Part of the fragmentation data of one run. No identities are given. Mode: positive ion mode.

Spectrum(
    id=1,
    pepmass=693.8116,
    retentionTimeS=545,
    mass=np.array([87.049, 89.063, 99.084, 108.090, 115.080, 117.095, 133.089, 144.080, 151.088, 157.126, 175.136, 177.117, 233.177, 313.203, 389.248, 393.214, 447.294, 493.304, 505.331, 563.380, 621.415, 633.152, 634.103, 634.435, 639.399, 679.471, 690.768, 691.465]),
    int=np.array([50, 60, 81, 40, 41, 100, 77, 34, 30, 38, 61, 32, 50, 35, 41, 46, 54, 34, 32, 46, 37, 40, 37, 36, 30, 32, 34, 33])
)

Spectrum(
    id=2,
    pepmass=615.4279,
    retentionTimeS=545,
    mass=np.array([115.080, 117.095, 133.090, 157.124, 175.136, 223.066, 225.048, 233.179, 285.012, 286.014, 299.067, 313.202, 331.209, 349.190, 355.073, 356.072, 357.069, 359.032, 361.032, 371.102, 373.099, 389.244, 393.212, 407.229, 447.292, 476.299, 505.338, 581.357]),
    int=np.array([44, 85, 60, 36, 63, 51, 39, 38, 71, 36, 42, 37, 39, 33, 87, 100, 85, 33, 31, 51, 34, 49, 40, 33, 61, 37, 40, 32])
)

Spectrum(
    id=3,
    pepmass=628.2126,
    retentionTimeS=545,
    mass=np.array([73.053, 117.094, 149.049, 167.060, 223.066, 224.068, 225.047, 226.047, 281.053, 285.012, 286.012, 297.084, 299.065, 300.067, 301.060, 355.073, 356.074, 357.070, 359.030, 360.030, 361.031, 371.104, 372.102, 429.092, 624.739, 625.073, 625.406, 625.743]),
    int=np.array([10, 7, 7, 8, 66, 12, 27, 7, 11, 40, 12, 9, 56, 12, 10, 100, 37, 21, 26, 14, 6, 24, 8, 8, 26, 42, 30, 13])
)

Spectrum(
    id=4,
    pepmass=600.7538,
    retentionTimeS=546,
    mass=np.array([87.048, 89.064, 99.084, 115.080, 117.096, 133.090, 157.127, 175.136, 177.115, 233.177, 313.204, 331.207, 349.188, 389.251, 396.242, 407.229, 421.247, 425.763, 429.284, 447.294, 465.265, 505.333, 523.303, 537.329, 563.378, 581.355, 595.370, 598.399]),
    int=np.array([26, 21, 27, 23, 100, 41, 44, 49, 26, 21, 38, 24, 44, 53, 20, 37, 22, 18, 26, 64, 31, 45, 41, 19, 23, 35, 24, 44])
)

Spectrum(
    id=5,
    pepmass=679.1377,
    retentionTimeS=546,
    mass=np.array([87.050, 99.084, 101.102, 108.090, 115.079, 117.095, 133.091, 144.080, 157.126, 166.094, 175.137, 177.119, 233.177, 389.252, 449.277, 523.310, 535.348, 563.374, 609.390, 625.384, 651.432, 653.408, 675.937, 676.087, 676.186, 676.429, 676.763, 677.422]),
    int=np.array([25, 35, 20, 21, 57, 100, 56, 29, 43, 22, 57, 26, 33, 21, 27, 23, 20, 29, 30, 25, 22, 22, 20, 23, 24, 38, 20, 27])
)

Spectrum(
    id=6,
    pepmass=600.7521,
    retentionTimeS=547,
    mass=np.array([81.035, 87.048, 99.085, 108.089, 117.094, 133.091, 157.128, 175.137, 233.176, 331.210, 349.183, 389.253, 396.241, 407.225, 421.240, 425.263, 429.282, 447.297, 465.270, 505.338, 523.313, 563.377, 581.352, 597.406, 598.900]),
    int=np.array([26, 36, 22, 23, 100, 53, 43, 75, 36, 35, 29, 89, 22, 43, 32, 23, 22, 64, 31, 31, 22, 33, 35, 40, 22])
)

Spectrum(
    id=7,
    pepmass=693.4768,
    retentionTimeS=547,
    mass=np.array([87.049, 89.063, 99.085, 115.080, 117.095, 133.088, 144.082, 157.126, 166.093, 175.138, 177.115, 233.176, 305.162, 389.250, 391.231, 433.272, 447.294, 504.337, 505.344, 535.345, 563.378, 634.081, 639.103, 679.459, 685.400, 691.105, 691.465, 691.745]),
    int=np.array([44, 34, 95, 55, 87, 79, 38, 48, 37, 100, 33, 59, 34, 56, 46, 40, 61, 35, 54, 36, 36, 47, 34, 35, 33, 48, 37, 41])
)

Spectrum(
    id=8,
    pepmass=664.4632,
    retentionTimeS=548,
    mass=np.array([87.049, 115.082, 117.095, 133.090, 157.124, 175.138, 177.114, 233.177, 349.187, 377.218, 389.249, 393.215, 403.249, 425.261, 432.273, 447.288, 476.297, 505.332, 507.312, 535.345, 563.373, 595.368, 625.391, 661.422, 661.751, 662.086, 662.432]),
    int=np.array([53, 59, 82, 100, 43, 59, 58, 47, 40, 35, 49, 52, 34, 35, 35, 36, 32, 40, 38, 35, 37, 44, 35, 83, 56, 35, 46])
)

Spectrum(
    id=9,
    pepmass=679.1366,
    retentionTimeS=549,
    mass=np.array([87.048, 89.064, 99.085, 108.091, 115.081, 117.095, 133.091, 157.126, 175.137, 177.114, 233.178, 389.253, 433.282, 447.264, 447.295, 454.289, 481.265, 563.382, 609.385, 621.420, 641.382, 669.403, 676.084, 676.188, 676.430, 677.108, 677.393, 677.447]),
    int=np.array([60, 31, 51, 30, 39, 100, 47, 26, 59, 31, 26, 27, 23, 28, 30, 23, 25, 33, 25, 25, 25, 24, 23, 23, 37, 25, 29, 44])
)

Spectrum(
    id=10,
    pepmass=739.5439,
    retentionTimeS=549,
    mass=np.array([117.095, 175.136, 186.127, 233.178, 313.202, 351.229, 380.248, 389.253, 409.268, 438.288, 438.792, 447.294, 467.311, 467.811, 496.328, 505.335, 525.353, 554.375, 563.379, 583.396, 621.417, 679.455, 735.989, 736.492, 736.996, 737.144, 737.492, 737.820]),
    int=np.array([87, 81, 36, 40, 42, 40, 51, 86, 91, 93, 38, 71, 100, 47, 78, 50, 58, 47, 53, 45, 39, 40, 87, 75, 41, 36, 76, 41])
)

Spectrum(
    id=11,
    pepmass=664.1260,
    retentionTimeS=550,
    mass=np.array([89.063, 99.085, 115.079, 117.096, 133.090, 157.127, 175.136, 177.117, 233.179, 313.204, 331.213, 389.251, 447.295, 462.283, 463.294, 481.267, 495.271, 505.327, 539.308, 609.412, 610.081, 621.411, 637.417, 661.423, 661.766]),
    int=np.array([20, 21, 32, 100, 50, 36, 55, 28, 34, 21, 25, 29, 31, 22, 24, 24, 27, 27, 45, 32, 21, 23, 22, 40, 31])
)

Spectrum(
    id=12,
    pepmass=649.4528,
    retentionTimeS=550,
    mass=np.array([87.049, 89.066, 99.085, 108.089, 115.079, 117.095, 133.089, 157.127, 175.136, 177.117, 233.179, 313.201, 363.201, 371.237, 389.255, 391.229, 410.260, 421.245, 447.292, 449.281, 505.329, 509.295, 563.367, 565.360, 646.745, 647.075, 647.409]),
    int=np.array([60, 49, 29, 28, 52, 100, 88, 36, 91, 38, 40, 25, 33, 26, 42, 26, 31, 33, 41, 30, 33, 28, 33, 26, 53, 44, 46])
)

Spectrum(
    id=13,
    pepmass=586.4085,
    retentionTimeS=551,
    mass=np.array([87.049, 103.043, 115.079, 117.095, 133.088, 157.125, 175.137, 233.181, 299.141, 300.144, 301.156, 313.198, 319.176, 331.208, 371.242, 377.214, 389.251, 403.248, 421.236, 435.259, 447.294, 479.281, 491.316, 505.337, 551.335, 584.378, 584.628, 584.879]),
    int=np.array([67, 37, 43, 63, 64, 38, 37, 32, 75, 27, 100, 36, 26, 26, 50, 33, 50, 45, 27, 36, 60, 31, 23, 46, 25, 44, 36, 29])
)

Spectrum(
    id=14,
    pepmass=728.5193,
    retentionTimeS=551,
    mass=np.array([87.048, 89.064, 99.085, 108.090, 115.079, 117.095, 133.088, 157.108, 157.125, 175.137, 186.128, 215.150, 233.177, 313.203, 331.209, 371.240, 389.253, 447.293, 448.295, 505.337, 506.340, 563.376, 564.382, 621.422, 622.425, 679.461, 680.461, 726.797]),
    int=np.array([28, 14, 33, 32, 40, 100, 26, 37, 59, 68, 27, 18, 44, 23, 21, 16, 51, 74, 17, 60, 15, 61, 16, 49, 24, 37, 16, 17])
)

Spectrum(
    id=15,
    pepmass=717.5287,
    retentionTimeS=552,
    mass=np.array([99.085, 115.080, 117.095, 157.106, 157.126, 175.136, 186.128, 233.178, 313.201, 331.213, 371.243, 389.253, 390.260, 445.279, 447.295, 448.299, 503.321, 505.337, 506.338, 561.361, 563.378, 564.379, 621.417, 622.424, 664.107, 664.443, 679.460, 680.465]),
    int=np.array([20, 14, 63, 21, 28, 53, 21, 23, 23, 25, 16, 74, 10, 10, 100, 22, 12, 70, 15, 11, 57, 18, 53, 17, 13, 14, 35, 17])
)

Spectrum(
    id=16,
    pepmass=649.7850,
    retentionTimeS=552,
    mass=np.array([87.049, 89.064, 99.085, 108.090, 115.079, 117.095, 133.089, 157.125, 166.093, 175.138, 177.115, 233.177, 319.176, 389.254, 437.235, 447.291, 505.336, 553.319, 611.366, 621.413, 646.744, 647.434, 647.941]),
    int=np.array([44, 29, 62, 52, 43, 100, 67, 51, 35, 63, 42, 30, 31, 47, 36, 43, 53, 35, 31, 34, 32, 37, 34])
)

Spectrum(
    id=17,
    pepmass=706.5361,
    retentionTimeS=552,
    mass=np.array([79.069, 81.073, 87.049, 89.064, 99.086, 101.100, 108.090, 115.079, 117.095, 133.091, 137.111, 157.125, 159.142, 166.132, 175.137, 177.116, 233.180, 367.270, 649.432, 649.756, 650.099, 650.437, 702.786, 703.124, 703.457, 703.797, 704.125, 704.456]),
    int=np.array([6, 7, 45, 9, 35, 10, 51, 27, 71, 17, 17, 32, 7, 9, 67, 8, 22, 11, 23, 20, 14, 8, 28, 86, 100, 33, 22, 13])
)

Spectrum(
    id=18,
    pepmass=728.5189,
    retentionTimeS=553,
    mass=np.array([81.035, 87.048, 99.085, 108.091, 115.079, 117.095, 133.089, 157.109, 157.125, 175.136, 177.118, 186.127, 233.178, 313.200, 331.212, 371.244, 389.253, 445.279, 447.293, 487.329, 505.335, 506.342, 563.378, 564.381, 621.419, 679.461, 680.473, 726.791]),
    int=np.array([18, 25, 35, 26, 32, 100, 21, 25, 36, 55, 14, 26, 31, 26, 18, 16, 47, 14, 62, 15, 65, 15, 59, 18, 52, 34, 19, 16])
)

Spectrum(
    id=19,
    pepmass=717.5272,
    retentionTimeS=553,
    mass=np.array([99.085, 115.080, 117.095, 157.106, 157.127, 175.137, 186.128, 233.177, 313.205, 331.212, 371.242, 389.253, 390.258, 447.294, 448.299, 505.335, 506.341, 563.376, 564.381, 621.419, 622.423, 664.442, 677.445, 679.460, 680.465, 713.805, 714.144, 714.476]),
    int=np.array([24, 22, 81, 23, 26, 54, 20, 29, 26, 36, 18, 81, 17, 100, 21, 67, 18, 63, 16, 48, 21, 16, 14, 45, 17, 35, 16, 15])
)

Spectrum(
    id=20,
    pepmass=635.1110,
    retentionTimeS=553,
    mass=np.array([87.050, 108.090, 115.080, 117.095, 133.091, 157.125, 175.137, 177.114, 349.182, 371.241, 389.248, 393.210, 447.288, 505.330, 509.296, 563.380, 567.327, 621.419, 625.376, 631.906, 632.065, 632.157, 632.410, 632.660, 632.739, 633.149, 633.423]),
    int=np.array([35, 30, 68, 76, 45, 29, 50, 28, 21, 22, 34, 21, 40, 33, 22, 44, 20, 21, 32, 60, 29, 68, 100, 46, 19, 38, 24])
)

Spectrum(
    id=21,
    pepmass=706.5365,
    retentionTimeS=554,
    mass=np.array([87.049, 89.065, 99.084, 108.090, 115.080, 117.096, 133.089, 137.111, 144.083, 157.126, 166.093, 175.136, 177.116, 233.179, 291.219, 367.267, 425.266, 505.332, 519.334, 563.359, 649.432, 649.765, 650.106, 702.785, 703.121, 703.458, 703.793, 704.119]),
    int=np.array([28, 10, 34, 26, 39, 100, 36, 27, 15, 49, 11, 66, 10, 28, 11, 11, 17, 11, 9, 10, 28, 44, 10, 31, 81, 98, 45, 17])
)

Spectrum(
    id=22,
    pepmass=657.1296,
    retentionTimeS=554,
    mass=np.array([87.048, 115.080, 117.095, 133.090, 157.126, 175.135, 177.114, 233.178, 313.201, 389.251, 433.263, 437.240, 447.296, 462.286, 491.310, 505.338, 563.373, 607.390, 611.358, 621.425, 634.749, 635.090, 635.427, 654.093, 654.422, 654.759, 655.086, 655.444]),
    int=np.array([33, 39, 62, 40, 25, 45, 33, 41, 22, 36, 20, 34, 70, 20, 21, 33, 33, 20, 26, 24, 49, 62, 34, 77, 100, 75, 35, 19])
)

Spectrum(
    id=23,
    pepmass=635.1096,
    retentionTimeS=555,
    mass=np.array([87.050, 99.086, 108.091, 115.078, 117.095, 133.090, 157.127, 175.137, 177.118, 186.129, 313.202, 349.187, 389.250, 393.214, 447.292, 451.254, 505.332, 534.351, 563.369, 567.336, 621.409, 625.377, 631.907, 632.161, 632.408, 632.658, 633.158]),
    int=np.array([44, 26, 22, 21, 100, 26, 49, 67, 20, 22, 32, 25, 44, 35, 66, 32, 43, 19, 30, 33, 21, 39, 43, 87, 47, 34, 31])
)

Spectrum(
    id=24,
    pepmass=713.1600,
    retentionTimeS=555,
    mass=np.array([87.049, 89.065, 99.083, 115.079, 117.096, 133.091, 157.126, 175.137, 177.114, 233.178, 331.213, 389.252, 447.294, 463.288, 503.329, 505.336, 521.329, 561.360, 563.380, 621.422, 653.435, 658.768, 659.425, 679.462, 695.449, 709.479, 710.462, 711.444]),
    int=np.array([36, 30, 30, 40, 100, 27, 42, 67, 19, 41, 27, 53, 63, 20, 18, 48, 16, 21, 48, 36, 19, 21, 16, 34, 17, 17, 16, 21])
)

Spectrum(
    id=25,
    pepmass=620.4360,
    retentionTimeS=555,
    mass=np.array([87.049, 99.084, 108.089, 115.079, 117.095, 133.090, 157.124, 175.137, 233.176, 313.203, 349.185, 363.201, 371.242, 389.257, 407.226, 415.976, 447.295, 455.987, 465.270, 475.993, 477.990, 505.332, 523.308, 540.007, 541.009, 558.020, 581.353]),
    int=np.array([18, 15, 14, 22, 40, 36, 26, 41, 20, 16, 32, 19, 18, 36, 26, 14, 26, 15, 15, 21, 48, 24, 20, 100, 16, 23, 24])
)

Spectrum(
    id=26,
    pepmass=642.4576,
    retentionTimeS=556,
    mass=np.array([89.064, 117.095, 133.090, 175.138, 177.116, 233.178, 313.199, 331.207, 371.242, 382.225, 389.252, 393.209, 440.273, 447.296, 448.301, 451.249, 505.336, 556.339, 563.378, 567.337, 620.076, 620.410, 620.744, 621.412, 639.412, 639.750, 640.080, 640.420]),
    int=np.array([25, 60, 31, 58, 26, 25, 22, 23, 23, 20, 32, 26, 29, 58, 21, 19, 46, 21, 42, 21, 33, 47, 20, 22, 98, 100, 52, 29])
)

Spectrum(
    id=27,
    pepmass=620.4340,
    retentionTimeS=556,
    mass=np.array([87.049, 99.087, 117.096, 133.091, 157.126, 175.137, 177.115, 305.161, 313.200, 349.188, 363.206, 389.251, 393.968, 407.225, 447.290, 455.994, 476.000, 477.993, 505.337, 523.307, 540.010, 558.019, 563.387, 581.350]),
    int=np.array([25, 27, 69, 23, 32, 58, 20, 20, 20, 33, 22, 37, 33, 23, 56, 23, 26, 48, 44, 27, 100, 42, 28, 28])
)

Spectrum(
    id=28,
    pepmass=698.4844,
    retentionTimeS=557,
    mass=np.array([87.048, 89.066, 99.084, 117.095, 133.090, 157.127, 175.137, 177.117, 233.179, 349.187, 393.212, 419.262, 447.285, 449.278, 461.298, 479.291, 521.336, 565.353, 637.413, 695.444, 695.734, 695.777, 695.969, 696.107, 696.217, 696.472, 696.722, 696.972]),
    int=np.array([25, 38, 32, 63, 49, 31, 55, 41, 21, 25, 22, 21, 31, 22, 18, 19, 20, 18, 21, 46, 25, 29, 100, 37, 96, 92, 59, 28])
)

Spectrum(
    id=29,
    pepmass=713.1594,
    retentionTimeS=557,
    mass=np.array([87.049, 89.065, 99.084, 115.080, 117.095, 133.090, 144.080, 157.124, 166.094, 175.137, 233.177, 313.206, 374.229, 389.248, 419.260, 447.298, 503.324, 505.333, 563.377, 621.417, 653.422, 658.759, 659.442, 679.464, 698.119, 698.461, 710.115, 710.461]),
    int=np.array([40, 27, 41, 46, 100, 53, 23, 38, 29, 66, 32, 31, 20, 43, 19, 38, 23, 32, 34, 38, 21, 20, 27, 25, 22, 30, 24, 26])
)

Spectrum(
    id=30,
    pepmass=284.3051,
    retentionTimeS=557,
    mass=np.array([83.090, 84.087, 98.102, 266.289]),
    int=np.array([38, 67, 25, 100])
)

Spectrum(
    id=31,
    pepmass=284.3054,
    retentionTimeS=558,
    mass=np.array([69.074, 70.068, 83.092, 84.087, 97.107, 266.289]),
    int=np.array([27, 24, 34, 43, 36, 100])
)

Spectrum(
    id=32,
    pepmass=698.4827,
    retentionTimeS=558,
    mass=np.array([87.049, 89.064, 108.089, 115.078, 117.096, 133.090, 144.083, 157.126, 175.136, 177.115, 233.180, 393.212, 411.246, 437.237, 447.291, 563.370, 593.384, 639.399, 651.423, 683.454, 695.466, 695.717, 695.968, 696.114, 696.216, 696.470, 696.721, 696.968]),
    int=np.array([19, 23, 13, 18, 24, 36, 13, 24, 32, 18, 17, 16, 15, 14, 17, 15, 15, 13, 15, 15, 29, 25, 67, 22, 100, 72, 42, 19])
)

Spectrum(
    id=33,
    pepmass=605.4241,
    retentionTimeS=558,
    mass=np.array([87.049, 89.065, 99.085, 115.079, 117.095, 133.091, 157.125, 175.138, 186.128, 305.162, 313.203, 331.212, 361.193, 363.199, 371.244, 389.252, 421.245, 447.291, 448.300, 479.284, 505.332, 537.329, 563.378, 595.366, 603.410]),
    int=np.array([28, 34, 41, 32, 100, 64, 28, 67, 27, 33, 25, 34, 29, 42, 32, 59, 41, 62, 25, 36, 43, 28, 30, 41, 44])
)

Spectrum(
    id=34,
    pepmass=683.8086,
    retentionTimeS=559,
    mass=np.array([87.049, 89.064, 99.084, 108.090, 115.077, 117.096, 133.089, 144.082, 157.125, 175.136, 177.116, 233.178, 349.190, 391.232, 403.252, 419.264, 447.290, 461.292, 479.281, 493.306, 609.388, 623.402, 628.766, 667.433, 680.764, 681.099, 681.446, 681.707]),
    int=np.array([53, 38, 31, 28, 29, 84, 100, 31, 36, 45, 34, 41, 43, 34, 29, 32, 37, 34, 29, 28, 30, 29, 36, 29, 45, 59, 85, 55])
)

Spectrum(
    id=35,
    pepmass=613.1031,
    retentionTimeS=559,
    mass=np.array([87.047, 117.095, 133.089, 144.081, 157.128, 175.135, 177.117, 305.158, 313.202, 363.202, 371.243, 389.256, 396.243, 447.292, 448.302, 454.282, 505.332, 541.350, 563.376, 570.365, 595.368, 609.893, 610.063, 610.146, 610.394, 610.642, 610.731, 611.067]),
    int=np.array([23, 58, 26, 20, 25, 35, 20, 25, 19, 27, 19, 64, 33, 41, 24, 25, 23, 18, 22, 20, 26, 26, 88, 50, 100, 26, 43, 44])
)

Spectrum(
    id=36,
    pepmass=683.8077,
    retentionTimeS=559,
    mass=np.array([87.048, 89.065, 99.085, 115.080, 117.095, 133.089, 157.125, 166.095, 175.137, 177.116, 233.178, 389.253, 391.236, 393.210, 407.222, 419.265, 421.238, 447.294, 505.333, 597.342, 609.384, 629.105, 680.196, 680.455, 680.762, 681.093, 681.444, 681.710]),
    int=np.array([31, 69, 49, 42, 100, 61, 60, 33, 55, 64, 40, 33, 27, 28, 23, 29, 27, 26, 33, 25, 29, 25, 26, 24, 48, 34, 40, 25])
)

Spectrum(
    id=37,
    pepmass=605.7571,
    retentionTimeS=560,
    mass=np.array([87.049, 99.083, 103.043, 115.079, 117.095, 133.089, 157.124, 175.136, 177.117, 233.176, 305.161, 313.204, 363.200, 389.256, 403.254, 447.296, 461.290, 479.282, 490.316, 505.335, 563.377, 595.367, 603.403]),
    int=np.array([40, 26, 27, 26, 73, 45, 33, 51, 30, 42, 30, 36, 29, 67, 31, 100, 23, 35, 27, 58, 32, 33, 37])
)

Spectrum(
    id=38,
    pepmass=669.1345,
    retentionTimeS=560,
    mass=np.array([87.050, 89.064, 99.085, 115.079, 117.095, 133.091, 175.137, 177.116, 233.177, 347.208, 349.185, 377.218, 389.253, 435.258, 439.280, 447.285, 449.271, 463.285, 468.297, 493.299, 505.335, 521.327, 551.344, 639.392, 666.092, 666.426, 666.752, 667.423]),
    int=np.array([30, 47, 27, 53, 100, 47, 66, 47, 29, 23, 23, 21, 25, 30, 23, 28, 22, 32, 25, 27, 33, 24, 21, 30, 51, 50, 65, 33])
)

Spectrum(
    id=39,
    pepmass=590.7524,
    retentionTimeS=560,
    mass=np.array([87.049, 99.085, 108.091, 115.079, 117.094, 133.090, 137.112, 157.125, 175.135, 177.116, 233.175, 313.197, 319.174, 331.212, 333.192, 377.218, 389.255, 435.259, 447.295, 448.297, 493.297, 505.331, 507.313, 551.335, 563.375, 587.884, 588.127, 588.384]),
    int=np.array([24, 43, 39, 27, 100, 24, 16, 42, 51, 19, 23, 26, 33, 19, 22, 34, 44, 36, 69, 18, 36, 53, 17, 27, 41, 34, 40, 31])
)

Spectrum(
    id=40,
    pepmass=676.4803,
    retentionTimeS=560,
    mass=np.array([87.049, 99.085, 108.091, 115.080, 117.095, 133.090, 144.081, 157.127, 166.094, 175.137, 177.117, 233.176, 389.249, 393.217, 447.289, 491.309, 505.336, 563.365, 620.080, 620.412, 654.104, 654.436, 655.103, 673.436, 673.770, 674.102, 674.440, 674.777]),
    int=np.array([12, 14, 16, 20, 31, 22, 14, 11, 10, 23, 9, 11, 10, 10, 13, 12, 10, 12, 12, 15, 10, 12, 10, 100, 96, 96, 42, 18])
)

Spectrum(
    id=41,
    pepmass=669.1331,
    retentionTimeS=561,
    mass=np.array([87.049, 89.065, 99.085, 108.091, 115.080, 117.095, 133.090, 157.127, 175.137, 177.117, 374.229, 389.251, 391.233, 393.215, 410.256, 419.270, 432.271, 447.291, 449.282, 493.305, 505.333, 535.345, 609.384, 621.424, 666.085, 666.761, 667.425]),
    int=np.array([59, 33, 31, 24, 51, 80, 100, 31, 79, 52, 26, 36, 30, 24, 25, 36, 24, 40, 25, 38, 35, 26, 24, 27, 63, 28, 39])
)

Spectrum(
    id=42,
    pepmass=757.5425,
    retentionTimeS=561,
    mass=np.array([87.048, 89.065, 99.084, 108.091, 115.080, 117.096, 133.090, 137.112, 144.080, 157.127, 175.137, 186.127, 233.178, 389.251, 447.293, 448.294, 505.338, 506.338, 563.375, 621.417, 622.431, 679.461, 698.124, 698.464, 698.799, 699.129, 737.504]),
    int=np.array([34, 18, 38, 18, 30, 100, 38, 17, 22, 42, 67, 31, 36, 57, 67, 22, 75, 19, 77, 39, 18, 37, 39, 56, 28, 16, 36])
)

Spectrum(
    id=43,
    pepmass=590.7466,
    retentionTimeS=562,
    mass=np.array([89.065, 108.091, 115.079, 117.097, 157.128, 175.138, 186.126, 233.178, 261.135, 313.201, 319.174, 371.241, 377.215, 389.254, 390.258, 410.262, 435.260, 447.295, 493.301, 505.335, 506.336, 507.310, 563.380, 564.381, 587.881, 588.131, 588.381, 588.635]),
    int=np.array([31, 34, 50, 100, 44, 60, 26, 48, 25, 42, 30, 35, 50, 85, 26, 33, 37, 79, 53, 64, 32, 30, 40, 31, 89, 69, 50, 29])
)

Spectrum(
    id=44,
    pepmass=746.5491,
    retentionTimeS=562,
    mass=np.array([87.049, 99.085, 115.080, 117.095, 133.090, 157.107, 157.127, 175.136, 186.129, 233.178, 313.201, 331.211, 371.243, 389.254, 447.296, 448.300, 503.319, 505.335, 506.337, 563.379, 564.379, 621.418, 622.426, 679.460, 680.465, 737.503, 738.503, 744.848]),
    int=np.array([6, 10, 8, 29, 5, 9, 10, 20, 8, 14, 7, 10, 7, 25, 31, 8, 7, 28, 8, 24, 7, 21, 7, 18, 9, 13, 7, 100])
)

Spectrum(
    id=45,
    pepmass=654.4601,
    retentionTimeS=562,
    mass=np.array([87.048, 89.065, 99.086, 115.079, 117.095, 133.091, 157.126, 175.137, 177.118, 331.207, 361.222, 389.255, 391.235, 435.255, 447.290, 449.275, 505.324, 579.370, 595.368, 637.407, 651.419, 651.745, 652.084]),
    int=np.array([45, 28, 25, 45, 100, 74, 51, 66, 27, 22, 21, 37, 34, 24, 23, 27, 24, 28, 24, 22, 78, 42, 47])
)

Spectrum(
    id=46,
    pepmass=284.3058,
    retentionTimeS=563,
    mass=np.array([69.075, 70.071, 83.091, 84.086, 95.091, 97.105, 98.101, 210.887, 266.288]),
    int=np.array([15, 36, 46, 93, 26, 25, 23, 16, 100])
)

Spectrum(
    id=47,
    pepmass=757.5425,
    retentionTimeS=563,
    mass=np.array([87.048, 115.079, 117.095, 157.108, 157.124, 175.136, 186.127, 233.178, 331.211, 389.253, 447.296, 448.298, 505.332, 563.379, 564.380, 621.421, 679.460, 698.126, 698.463, 737.505]),
    int=np.array([27, 32, 95, 31, 25, 72, 51, 52, 30, 100, 100, 29, 72, 72, 25, 64, 69, 33, 39, 52])
)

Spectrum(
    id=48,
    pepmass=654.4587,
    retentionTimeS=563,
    mass=np.array([87.049, 89.065, 99.085, 115.079, 117.095, 133.089, 157.126, 175.137, 177.116, 233.179, 349.191, 393.207, 407.220, 419.262, 425.271, 447.295, 505.339, 581.349, 621.414, 625.379, 637.417, 639.399, 651.419, 651.755, 652.085]),
    int=np.array([69, 46, 42, 42, 100, 83, 38, 92, 54, 60, 38, 41, 31, 33, 28, 51, 58, 37, 28, 40, 33, 37, 74, 57, 31])
)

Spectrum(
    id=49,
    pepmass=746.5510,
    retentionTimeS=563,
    mass=np.array([99.086, 115.080, 117.095, 157.108, 157.125, 175.137, 186.128, 233.178, 291.220, 313.200, 331.212, 371.243, 389.253, 390.256, 447.295, 448.298, 503.321, 505.336, 506.340, 563.378, 564.383, 621.422, 622.424, 679.462, 680.463, 737.501, 738.508, 744.848]),
    int=np.array([9, 7, 28, 11, 13, 24, 9, 12, 6, 11, 12, 8, 29, 7, 35, 11, 7, 29, 8, 27, 10, 22, 9, 21, 8, 16, 6, 100])
)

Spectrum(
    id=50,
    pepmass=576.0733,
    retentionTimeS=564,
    mass=np.array([87.048, 99.084, 115.080, 117.095, 157.128, 175.137, 177.116, 233.177, 313.199, 331.211, 333.189, 388.246, 389.249, 391.234, 417.273, 429.285, 447.298, 449.276, 475.306, 487.329, 505.332, 507.315, 563.375, 565.355, 573.397, 574.402]),
    int=np.array([29, 33, 24, 100, 45, 62, 29, 22, 22, 23, 40, 26, 63, 32, 23, 21, 68, 44, 22, 21, 39, 30, 33, 40, 27, 21])
)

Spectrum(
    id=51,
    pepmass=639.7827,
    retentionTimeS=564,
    mass=np.array([87.050, 99.084, 108.090, 115.079, 117.094, 133.091, 137.110, 157.127, 175.136, 177.117, 233.179, 319.177, 349.188, 377.216, 389.253, 391.228, 447.296, 463.288, 505.340, 523.313, 563.379, 621.421, 636.739, 637.069, 637.431, 637.681, 637.937, 638.188]),
    int=np.array([37, 46, 43, 49, 85, 25, 24, 50, 77, 24, 39, 29, 32, 22, 38, 23, 42, 25, 26, 25, 38, 25, 28, 29, 100, 95, 59, 39])
)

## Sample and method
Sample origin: Mus musculus
Instrument: impact
Study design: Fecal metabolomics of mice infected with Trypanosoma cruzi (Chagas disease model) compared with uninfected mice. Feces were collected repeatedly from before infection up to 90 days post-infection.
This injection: infection phase: pre; time: day 0 post-infection; health: Chagas disease (infected); treatment: Trypanosoma cruzi infection (CL+Luc); extract: 50% methanol; material: feces; method: LC-MS C18 positive ESI, maXis Impact; latitude and longitude as deposited: 32.84 N, 117.26 W
